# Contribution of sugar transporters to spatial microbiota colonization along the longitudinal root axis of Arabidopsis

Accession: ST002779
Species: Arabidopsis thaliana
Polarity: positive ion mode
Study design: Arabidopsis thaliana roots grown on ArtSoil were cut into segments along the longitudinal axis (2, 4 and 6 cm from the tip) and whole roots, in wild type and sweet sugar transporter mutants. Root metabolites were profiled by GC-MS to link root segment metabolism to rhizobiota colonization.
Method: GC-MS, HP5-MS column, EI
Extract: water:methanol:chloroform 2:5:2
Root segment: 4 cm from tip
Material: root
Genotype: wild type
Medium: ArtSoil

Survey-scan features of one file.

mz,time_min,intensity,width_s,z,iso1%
266.999,13.77,1.8e4,2,-,-
475.000,13.77,1.5e4,2,1,42
295.100,13.77,9.5e3,2,-,-
326.971,13.77,7.7e3,2,1,33
433.082,13.77,7.6e3,1,1,25
133.044,13.77,5.4e3,3,-,-
384.952,13.77,5.0e3,2,1,37
265.023,13.77,4.8e3,2,-,-
489.051,13.77,4.6e3,2,1,51
248.988,13.77,4.2e3,2,-,-
219.075,13.77,4.2e3,8,-,-
268.994,13.77,4.1e3,1,-,-
217.200,13.77,3.0e3,5,-,-
207.031,13.77,2.8e4,2,1,20
458.969,13.77,1.5e4,2,1,48
324.985,13.77,1.4e4,1,1,31
415.037,13.77,5.4e3,2,-,-
413.054,13.77,4.4e3,1,-,-
339.034,13.77,3.6e3,2,1,37
219.078,13.80,4.0e3,3,-,-
299.069,13.80,3.4e3,2,1,28
204.097,13.85,2.0e4,1,1,21
191.089,13.85,1.5e4,2,1,19
333.130,13.87,2.2e4,2,1,31
292.129,13.87,1.6e4,2,1,30
117.070,13.87,1.2e4,2,1,11
345.131,13.88,4.1e3,3,1,36
189.075,13.88,4.8e3,4,-,-
130.066,13.88,4.3e3,3,-,-
451.207,13.88,3.0e3,33,-,-
143.050,13.88,1.3e4,2,1,17
213.028,13.88,7.1e3,2,-,-
115.055,13.88,4.6e3,2,-,-
221.081,13.89,2.9e4,2,1,22
131.034,13.89,2.2e4,3,1,16
133.013,13.89,2.0e4,2,-,-
129.071,13.89,1.9e4,2,-,-
133.044,13.89,1.7e4,2,-,-
285.057,13.89,1.5e4,2,1,23
231.086,13.89,1.4e4,1,-,-
